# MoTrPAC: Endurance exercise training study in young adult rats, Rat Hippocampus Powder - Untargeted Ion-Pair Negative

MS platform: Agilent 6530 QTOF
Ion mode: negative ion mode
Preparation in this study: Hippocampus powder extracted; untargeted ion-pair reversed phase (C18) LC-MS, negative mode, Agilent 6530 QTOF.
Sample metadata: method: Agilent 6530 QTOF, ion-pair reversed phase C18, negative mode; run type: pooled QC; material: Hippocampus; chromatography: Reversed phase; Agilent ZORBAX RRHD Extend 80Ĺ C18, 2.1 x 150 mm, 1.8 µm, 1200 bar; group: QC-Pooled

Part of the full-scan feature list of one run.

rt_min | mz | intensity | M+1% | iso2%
5.87 | 790.655 | 2.5e3 | - | -
5.87 | 447.958 | 1.9e3 | - | -
5.87 | 493.978 | 1.7e3 | - | -
5.87 | 765.034 | 1.2e3 | - | -
5.87 | 778.020 | 1.2e3 | - | -
5.88 | 340.011 | 2.4e3 | - | -
5.88 | 444.820 | 2.2e3 | - | -
5.88 | 241.013 | 2.2e3 | - | -
5.88 | 512.835 | 1.5e3 | - | -
5.88 | 338.989 | 1.3e3 | - | -
5.88 | 986.606 | 1.2e3 | - | -
5.88 | 590.125 | 1.1e3 | - | -
5.88 | 782.806 | 1.0e3 | - | -
5.90 | 716.138 | 3.1e3 | - | -
5.90 | 618.162 | 2.6e3 | - | -
5.90 | 684.831 | 2.2e3 | - | -
5.90 | 722.777 | 1.4e3 | - | -
5.92 | 196.950 | 1.8e3 | - | -
5.92 | 804.790 | 1.0e3 | - | -
5.92 | 392.904 | 9.7e2 | - | -
5.93 | 314.906 | 4.0e3 | - | -
5.93 | 820.965 | 2.9e3 | - | -
5.93 | 1017.970 | 1.7e3 | - | -
5.93 | 608.836 | 1.7e3 | - | -
5.93 | 216.928 | 1.3e3 | - | -
5.93 | 446.820 | 1.0e3 | - | -
5.93 | 918.939 | 9.8e2 | - | -
5.95 | 510.860 | 2.4e3 | - | -
5.95 | 625.012 | 1.2e3 | - | -
5.95 | 940.929 | 1.2e3 | - | -
5.97 | 429.058 | 1.4e3 | 41 | -
5.97 | 860.708 | 1.3e3 | - | -
5.97 | 940.919 | 1.1e3 | - | -
6.00 | 728.794 | 2.4e3 | - | -
6.00 | 388.065 | 2.3e3 | - | -
6.00 | 826.769 | 1.3e3 | - | -
6.02 | 842.736 | 4.2e3 | - | -
6.02 | 415.103 | 1.2e3 | - | -
6.03 | 428.849 | 3.0e3 | - | -
6.03 | 956.678 | 1.8e3 | - | -
6.03 | 800.004 | 1.6e3 | - | -
6.03 | 962.694 | 1.4e3 | - | -
6.03 | 848.752 | 1.4e3 | - | -
6.03 | 762.732 | 1.2e3 | - | -
6.03 | 858.701 | 9.8e2 | - | -
6.05 | 646.783 | 3.3e3 | - | -
6.05 | 336.887 | 1.5e3 | - | -
6.05 | 393.074 | 1.1e3 | - | -
6.07 | 132.900 | 1.8e3 | - | -
6.07 | 864.719 | 1.8e3 | - | -
6.07 | 434.864 | 1.7e3 | - | -
6.07 | 958.973 | 1.1e3 | - | -
6.10 | 456.011 | 2.4e3 | - | -
6.10 | 750.777 | 2.0e3 | - | -
6.10 | 652.800 | 1.6e3 | - | -
6.12 | 553.139 | 2.1e3 | - | -
6.12 | 137.892 | 2.0e3 | - | -
6.12 | 124.991 | 1.9e3 | - | -
6.12 | 766.743 | 1.2e3 | - | -
6.15 | 611.144 | 1.1e3 | 43 | -
6.17 | 99.926 | 1.3e3 | - | -
6.17 | 401.947 | 1.1e3 | - | -
6.21 | 153.869 | 1.9e3 | - | -
6.23 | 458.009 | 1.7e3 | 34 | -
6.23 | 772.758 | 1.0e3 | - | -
6.25 | 476.959 | 1.8e3 | - | -
6.25 | 814.854 | 1.5e3 | - | -
6.25 | 694.891 | 1.4e3 | - | -
6.25 | 596.918 | 1.1e3 | - | -
6.25 | 716.876 | 1.0e3 | - | -
6.26 | 574.935 | 1.2e3 | - | -
6.28 | 976.907 | 1.1e3 | - | -
6.30 | 541.034 | 2.3e3 | - | -
6.30 | 921.023 | 1.4e3 | - | -
6.31 | 412.032 | 2.1e3 | - | -
6.31 | 1061.092 | 2.0e3 | 36 | -
6.31 | 604.105 | 1.7e3 | - | -
6.31 | 752.953 | 1.2e3 | - | -
6.31 | 195.811 | 1.1e3 | - | -
6.33 | 358.947 | 1.8e3 | - | -
6.33 | 856.946 | 1.8e3 | 25 | -
6.33 | 197.809 | 1.6e3 | - | -
6.33 | 736.987 | 1.6e3 | - | -
6.33 | 899.040 | 1.6e3 | 37 | -
6.33 | 1018.998 | 1.3e3 | 36 | -
6.33 | 850.929 | 1.2e3 | - | -
6.35 | 758.971 | 2.3e3 | - | -
6.35 | 660.993 | 1.3e3 | - | -
6.36 | 152.002 | 1.1e3 | - | -
6.38 | 1012.030 | 1.1e3 | - | -
6.40 | 647.110 | 1.1e3 | - | -
6.43 | 243.967 | 1.2e3 | - | -
6.43 | 387.081 | 1.0e3 | - | -
6.45 | 196.895 | 1.1e3 | - | -
6.53 | 531.062 | 1.3e3 | - | -
6.53 | 307.035 | 1.0e3 | - | -
6.53 | 437.021 | 1.0e3 | - | -
6.55 | 406.318 | 2.4e3 | - | -
6.55 | 389.037 | 1.4e3 | - | -
6.56 | 419.048 | 3.0e3 | - | -
